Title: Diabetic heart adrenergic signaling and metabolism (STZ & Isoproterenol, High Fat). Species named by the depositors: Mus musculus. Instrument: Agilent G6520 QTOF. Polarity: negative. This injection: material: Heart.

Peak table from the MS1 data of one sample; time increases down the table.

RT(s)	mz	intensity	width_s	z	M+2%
882	329.095	7.7e2	61	-	-
882	271.100	7.2e2	37	-	-
883	132.869	8.4e2	36	-	-
884	289.071	8.3e2	13	-	-
884	432.262	8.3e2	18	-	-
884	253.015	7.2e2	7	-	-
884	318.148	6.9e2	42	-	-
885	491.263	1.0e3	9	-	-
885	138.942	9.8e2	101	-	-
885	283.266	9.6e2	122	-	-
886	476.331	1.1e3	15	-	-
886	418.240	8.9e2	6	-	-
887	195.908	1.1e3	87	-	-
888	197.810	1.3e3	57	-	-
888	519.114	9.4e2	91	-	-
888	366.888	7.5e2	31	-	-
889	515.284	1.2e3	12	-	-
889	462.271	1.1e3	8	-	-
889	486.254	7.2e2	28	-	-
890	517.280	1.1e3	17	-	-
890	263.009	1.0e3	34	-	-
890	255.823	8.2e2	45	-	-
890	442.139	7.1e2	34	-	-
891	327.023	1.6e3	54	-	-
891	435.283	1.5e3	97	-	-
891	276.051	1.1e3	40	-	-
891	475.293	1.0e3	15	-	-
891	460.230	7.5e2	15	-	-
893	419.212	7.4e2	18	-	-
894	443.143	8.9e2	5	-	-
894	388.134	8.6e2	17	-	-
894	299.819	7.3e2	16	-	-
895	275.108	7.3e2	7	-	-
895	316.068	7.3e2	12	-	-
896	418.236	1.0e3	28	-	-
896	607.380	8.1e2	22	-	-
896	637.345	6.9e2	11	-	-
897	364.893	1.4e3	8	3	-
897	209.936	1.1e3	27	-	-
897	278.155	7.5e2	19	-	-
898	448.276	9.3e2	21	-	-
898	195.812	8.2e2	82	-	-
899	490.298	9.7e2	15	-	-
899	502.268	7.8e2	8	-	-
900	250.983	1.0e3	41	-	-
900	443.135	9.5e2	8	-	-
901	938.005	1.5e3	572	-	-
901	448.272	8.4e2	11	-	-
902	513.296	1.1e3	59	-	-
903	435.283	1.7e3	28	1	-
903	275.106	9.7e2	8	-	-
903	505.279	8.9e2	32	-	-
903	253.020	8.6e2	15	-	-
903	474.288	8.5e2	5	-	-
903	442.142	7.2e2	7	-	-
904	450.305	1.0e3	39	-	-
904	172.831	9.6e2	100	-	-
904	529.292	8.1e2	16	-	-
905	475.302	1.3e3	21	-	-
905	459.306	1.1e3	22	-	-
905	530.319	8.7e2	32	-	-
905	196.994	8.6e2	12	-	-
905	472.250	7.6e2	16	-	-
905	477.287	7.4e2	7	-	-
906	515.289	1.3e3	12	-	-
906	406.249	8.0e2	6	-	-
906	326.031	7.0e2	14	-	-
907	116.931	8.8e2	7	-	-
907	331.103	7.5e2	37	-	-
908	462.272	1.2e3	16	-	-
908	347.213	9.0e2	32	-	-
908	591.331	7.0e2	56	-	-
909	219.846	8.9e2	38	-	-
909	504.293	8.8e2	11	-	-
909	276.050	8.4e2	14	-	-
909	290.909	8.4e2	69	-	-
909	442.135	6.9e2	12	-	-
910	347.092	1.3e3	102	-	-
910	465.259	7.4e2	13	-	-
910	270.902	7.1e2	14	-	-
911	491.275	1.2e3	14	-	-
911	517.281	1.0e3	19	-	-
912	501.267	1.6e3	214	-	-
912	116.962	1.3e3	12	-	-
912	289.908	9.5e2	10	-	-
912	446.245	8.1e2	13	-	-
912	418.241	7.0e2	8	-	-
913	310.903	1.6e3	55	-	-
913	499.276	7.1e2	15	-	-
914	365.226	9.7e2	56	-	-
914	278.156	8.0e2	10	-	-
915	327.025	1.6e3	40	-	-
915	505.281	1.1e3	23	-	-
915	195.035	7.9e2	14	-	-
915	472.255	7.5e2	21	-	-
915	235.925	7.4e2	15	-	-
915	177.039	7.2e2	19	-	-
915	607.373	7.1e2	10	-	-
916	432.267	1.2e3	76	-	-
916	582.371	8.9e2	48	-	-
